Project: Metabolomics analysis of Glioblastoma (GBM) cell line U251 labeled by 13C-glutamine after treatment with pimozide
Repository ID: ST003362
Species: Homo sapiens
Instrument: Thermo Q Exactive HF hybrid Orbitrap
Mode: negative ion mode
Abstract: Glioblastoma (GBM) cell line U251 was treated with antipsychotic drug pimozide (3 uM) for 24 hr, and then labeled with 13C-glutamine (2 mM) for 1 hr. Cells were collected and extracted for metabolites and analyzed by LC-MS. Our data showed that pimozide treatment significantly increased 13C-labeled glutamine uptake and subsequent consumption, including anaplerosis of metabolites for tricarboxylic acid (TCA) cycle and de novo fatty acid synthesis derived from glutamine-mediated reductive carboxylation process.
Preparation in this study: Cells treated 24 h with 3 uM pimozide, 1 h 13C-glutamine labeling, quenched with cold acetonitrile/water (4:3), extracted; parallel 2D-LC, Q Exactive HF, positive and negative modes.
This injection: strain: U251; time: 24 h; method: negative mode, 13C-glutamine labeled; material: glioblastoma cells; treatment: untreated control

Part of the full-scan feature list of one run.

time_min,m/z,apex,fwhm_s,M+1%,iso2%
1.71,129.019,4.8e6,2,6,-
1.71,152.047,3.2e6,2,-,-
1.71,85.004,8.1e6,288,2,-
1.72,287.994,1.6e6,2,7,-
1.74,92.928,7.0e6,19,-,-
1.74,197.808,7.3e6,4,-,-
1.74,195.811,6.0e6,4,2,-
1.75,199.805,3.4e6,4,-,-
1.76,94.925,4.9e6,18,-,-
1.76,112.986,1.6e7,71,-,-
1.76,102.957,4.7e6,30,1,34
1.76,157.012,1.6e6,18,5,-
1.77,146.983,1.7e6,15,-,-
1.81,191.020,5.7e7,5,8,10
1.81,195.033,2.8e7,5,18,2
1.81,194.030,5.3e6,5,-,-
1.81,111.009,2.2e6,5,10,9
2.05,164.836,4.4e6,27,-,-
2.07,160.842,1.5e7,27,-,-
2.07,162.839,1.4e7,27,-,-
2.20,221.082,3.4e6,1,13,1
2.26,242.176,9.7e6,2,14,2
2.30,133.052,6.7e6,8,-,-
2.30,128.035,2.8e6,9,-,-
2.32,147.030,3.4e6,28,-,-
2.40,138.020,1.6e6,1,5,-
2.41,214.145,1.8e6,2,11,-
2.43,173.009,1.9e6,7,9,-
2.51,328.058,4.5e6,32,12,5
2.53,306.076,3.8e7,28,12,-
2.53,311.093,9.2e6,28,-,-
2.53,194.030,2.5e6,20,-,-
2.54,191.020,2.6e7,19,-,-
2.54,195.033,1.3e7,20,-,-
2.55,193.026,2.8e6,19,-,-
2.55,196.036,2.4e6,19,13,-
2.55,192.023,2.2e6,20,-,-
2.57,115.004,3.6e6,4,-,-
2.57,119.017,2.2e6,4,-,-
2.80,160.842,1.1e7,33,2,92
2.80,164.836,3.1e6,33,-,-
2.89,188.056,2.7e6,9,8,-
2.97,186.113,2.4e6,9,10,1
2.97,208.028,2.2e6,5,7,-
2.98,133.052,3.2e6,21,-,-
3.35,207.836,2.3e6,19,3,-
3.36,197.808,1.6e7,27,-,-
3.36,199.805,7.4e6,27,-,-
3.36,205.840,2.5e6,19,-,-
3.36,257.819,1.9e6,28,-,-
3.40,195.811,1.3e7,27,-,-
3.40,255.822,1.9e6,29,-,-
3.49,117.019,3.2e6,12,5,6
3.53,279.038,2.0e6,8,10,30
3.53,180.067,5.9e6,11,-,-
3.53,208.028,2.3e6,11,-,-
3.55,188.056,6.3e6,12,8,-
3.60,320.062,2.0e7,10,13,3
3.60,302.051,4.6e6,9,12,-
3.76,195.811,6.0e6,9,-,-
3.77,197.808,7.3e6,9,-,-
3.77,199.805,3.4e6,9,2,21
3.82,168.067,1.7e6,15,-,-
4.05,105.960,2.9e6,2,1,5
4.05,113.003,9.5e6,2,1,-
4.05,112.006,2.3e6,2,-,-
4.07,248.973,4.2e6,2,2,-
4.18,180.067,1.0e7,15,9,-
4.18,265.147,3.0e6,1,13,4
4.19,182.009,2.6e6,2,6,1
4.20,162.982,2.6e6,1,3,-
4.21,135.971,1.2e7,2,2,4
4.22,130.087,5.1e6,29,7,-
4.29,182.988,2.3e6,2,3,-
4.40,134.895,4.6e6,14,-,-
4.42,116.928,3.9e6,27,-,-
4.42,320.062,1.1e7,19,12,3
4.42,302.051,2.5e6,18,12,-
4.46,190.054,3.0e6,3,7,-
4.48,182.989,2.8e6,5,-,-
4.53,115.921,2.8e6,14,-,-
4.55,100.933,7.0e6,14,-,-
4.55,144.923,4.4e6,13,-,-
4.57,171.947,1.6e6,9,-,-
4.60,243.968,1.3e7,4,15,-
4.60,129.056,1.6e6,10,7,-
4.61,89.024,7.8e7,4,3,1
4.61,195.811,9.8e6,14,-,-
4.61,199.805,5.5e6,14,-,-
4.61,197.808,1.2e7,14,-,-
4.64,99.926,8.5e6,9,-,-
4.68,255.822,2.1e6,10,-,-
4.68,257.819,2.1e6,11,-,-
4.69,115.921,2.4e6,5,-,-
4.69,144.923,3.8e6,5,-,-
4.73,130.051,2.2e6,2,5,-
4.73,149.995,2.5e6,1,7,-
4.73,248.973,5.8e6,1,2,-
4.73,162.023,2.9e6,1,4,4
4.73,113.003,2.2e6,1,-,-
